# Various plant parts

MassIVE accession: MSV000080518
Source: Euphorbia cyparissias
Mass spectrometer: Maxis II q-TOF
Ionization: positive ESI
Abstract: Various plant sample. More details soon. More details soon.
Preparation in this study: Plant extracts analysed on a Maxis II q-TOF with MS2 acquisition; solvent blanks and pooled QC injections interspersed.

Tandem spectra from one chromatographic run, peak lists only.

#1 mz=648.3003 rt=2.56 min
{(203.068,24) (265.156,18) (283.165,34) (293.149,19) (301.175,20) (311.162,71) (329.171,100) (343.186,18) (353.170,11) (371.182,47) (389.193,26) (431.202,26) (449.211,60) (509.234,16)}

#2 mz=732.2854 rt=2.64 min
{(106.029,38) (124.039,95) (281.159,46) (299.159,49) (309.143,100) (327.159,69) (369.164,59) (432.182,28) (492.201,34) (510.213,45) (552.211,38) (570.229,29) (612.237,29) (672.257,44)}

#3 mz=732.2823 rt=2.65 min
{(124.039,78) (263.143,29) (281.152,62) (299.160,35) (309.147,79) (327.155,100) (369.162,32) (387.179,29) (450.184,29) (510.206,48) (552.216,30) (570.235,48) (612.227,33) (672.255,67)}

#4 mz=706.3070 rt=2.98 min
{(105.034,98) (281.152,50) (299.163,36) (309.146,86) (317.170,31) (327.157,100) (345.172,77) (359.178,33) (369.175,36) (387.180,93) (447.200,56) (509.211,42) (569.233,34) (629.252,99)}

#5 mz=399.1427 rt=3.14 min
{(149.022,100) (150.025,4) (245.078,9) (263.090,9) (277.104,11) (299.087,5) (367.115,19) (399.141,15)}

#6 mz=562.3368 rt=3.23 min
{(135.119,8) (177.088,12) (193.075,10) (275.166,8) (287.159,13) (313.172,23) (314.181,9) (429.257,41) (430.264,25) (445.254,23) (527.280,8) (527.312,9) (529.324,10) (562.342,100)}

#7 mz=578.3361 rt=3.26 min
{(161.058,18) (193.085,30) (194.091,8) (275.161,8) (287.160,14) (313.174,29) (314.185,10) (413.231,9) (427.252,9) (445.258,55) (446.256,38) (447.263,9) (545.301,8) (578.334,100)}

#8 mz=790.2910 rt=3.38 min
{(124.043,43) (281.157,20) (325.138,34) (369.174,37) (508.201,35) (526.205,28) (550.200,100) (568.216,95) (610.222,39) (628.231,69) (629.244,22) (670.239,24) (730.296,45) (790.289,43)}

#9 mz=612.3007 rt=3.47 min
{(213.128,9) (249.161,12) (267.176,40) (277.156,25) (285.183,29) (295.168,100) (311.162,12) (313.177,72) (327.194,10) (355.187,39) (373.196,15) (415.210,39) (475.233,31) (535.268,9)}

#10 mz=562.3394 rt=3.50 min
{(84.043,6) (95.047,5) (193.081,6) (243.178,7) (257.150,7) (275.159,11) (313.173,8) (413.230,7) (429.260,31) (430.264,10) (445.255,7) (446.245,5) (527.307,13) (562.339,100)}

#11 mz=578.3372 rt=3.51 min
{(161.059,10) (193.082,26) (287.162,8) (313.174,42) (314.180,24) (327.190,7) (343.189,8) (413.230,23) (427.250,7) (445.250,68) (446.253,48) (545.300,9) (546.307,7) (578.337,100)}

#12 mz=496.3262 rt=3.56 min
{(81.070,50) (93.070,64) (109.104,42) (119.084,47) (131.084,71) (145.102,54) (157.099,59) (159.118,48) (171.119,49) (185.130,49) (191.103,43) (309.220,48) (461.289,55) (496.322,100)}

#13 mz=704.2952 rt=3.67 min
{(269.151,57) (297.146,100) (311.165,79) (315.159,50) (325.141,67) (343.157,66) (357.169,59) (371.182,55) (417.189,52) (477.209,68) (491.227,61) (505.208,75) (565.221,58) (669.257,95)}

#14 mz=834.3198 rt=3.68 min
{(124.037,77) (309.148,35) (327.157,36) (369.171,34) (429.186,32) (492.202,77) (534.211,74) (552.218,77) (594.226,75) (612.241,100) (613.245,34) (654.250,48) (672.265,86) (774.313,34)}

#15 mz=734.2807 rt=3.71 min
{(105.032,37) (124.038,86) (177.053,100) (281.152,65) (299.163,53) (309.145,41) (327.154,47) (341.170,27) (446.140,31) (489.212,27) (584.249,46) (612.241,45) (692.266,31) (734.273,97)}

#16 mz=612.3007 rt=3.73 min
{(171.118,14) (225.129,14) (249.162,39) (267.178,36) (277.160,29) (285.182,23) (295.171,100) (313.176,60) (327.193,19) (337.176,19) (355.193,50) (373.199,21) (415.210,49) (475.232,38)}

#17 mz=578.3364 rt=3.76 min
{(161.057,14) (193.084,21) (261.149,6) (275.158,6) (313.176,8) (413.225,13) (427.238,6) (428.257,8) (445.256,54) (446.255,39) (545.299,11) (546.311,7) (546.324,7) (578.333,100)}

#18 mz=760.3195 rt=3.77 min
{(106.028,22) (124.037,60) (281.154,24) (291.137,19) (309.151,38) (327.157,43) (450.190,25) (451.180,13) (510.216,26) (630.275,13) (640.249,17) (658.278,18) (700.287,38) (760.318,100)}

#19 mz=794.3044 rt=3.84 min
{(105.034,59) (124.040,27) (265.154,37) (293.152,69) (311.163,100) (327.161,22) (353.172,54) (371.182,55) (431.195,24) (533.237,34) (595.250,23) (655.261,24) (735.267,30) (794.299,34)}

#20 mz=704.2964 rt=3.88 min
{(297.147,80) (311.163,81) (315.156,40) (325.142,43) (329.172,41) (357.167,48) (371.182,40) (385.163,36) (445.184,39) (477.208,57) (491.225,46) (505.204,70) (565.225,70) (669.249,100)}

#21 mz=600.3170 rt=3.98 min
{(135.078,16) (163.074,50) (181.082,19) (191.065,17) (213.125,22) (221.132,14) (239.141,21) (241.119,19) (249.132,13) (267.124,13) (281.150,24) (299.165,22) (309.146,50) (327.156,100)}

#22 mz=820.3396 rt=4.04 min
{(265.161,56) (281.153,57) (309.148,94) (327.158,46) (341.171,46) (369.167,58) (375.198,59) (474.183,50) (534.215,82) (562.247,100) (604.256,79) (622.271,80) (700.276,73) (743.291,67)}

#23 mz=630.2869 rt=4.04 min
{(187.073,24) (227.106,22) (233.075,22) (283.166,26) (293.154,26) (311.163,100) (312.170,24) (329.175,64) (347.183,22) (353.185,26) (371.188,29) (389.193,57) (431.204,65) (491.222,56)}

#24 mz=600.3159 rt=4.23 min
{(105.033,13) (135.079,18) (163.073,45) (191.068,34) (213.125,19) (239.139,17) (259.132,14) (267.134,17) (281.151,37) (285.147,13) (299.163,13) (309.145,51) (327.157,100) (449.194,12)}

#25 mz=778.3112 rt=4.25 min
{(105.032,37) (124.038,93) (161.061,22) (171.116,22) (193.087,62) (283.172,35) (293.150,51) (311.162,100) (353.176,52) (371.183,39) (554.233,33) (656.281,22) (718.276,28) (778.306,32)}

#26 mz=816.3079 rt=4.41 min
{(124.036,44) (263.149,31) (291.133,58) (309.144,56) (351.162,35) (474.188,36) (506.180,29) (534.207,100) (552.220,53) (576.226,29) (654.250,33) (714.276,66) (756.274,48) (756.301,41)}

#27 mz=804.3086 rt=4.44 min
{(124.039,75) (526.210,33) (550.218,39) (568.214,80) (582.222,72) (610.216,33) (624.239,74) (642.255,100) (643.263,24) (684.253,62) (702.285,64) (744.278,52) (745.293,29) (804.307,73)}

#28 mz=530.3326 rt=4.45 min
{(165.124,9) (229.138,5) (267.157,44) (285.168,100) (286.172,10) (477.286,9) (495.294,59) (496.293,12)}

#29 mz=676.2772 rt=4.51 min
{(105.035,32) (106.028,26) (124.038,96) (283.162,30) (311.164,55) (329.175,32) (371.183,26) (388.142,56) (434.211,26) (452.199,42) (494.215,30) (512.223,37) (554.242,100) (676.281,52)}

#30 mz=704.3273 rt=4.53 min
{(105.033,21) (171.115,14) (265.156,20) (283.168,34) (293.150,75) (311.162,100) (312.159,15) (329.173,28) (353.165,39) (371.185,45) (403.184,16) (413.195,57) (431.207,38) (669.297,29)}
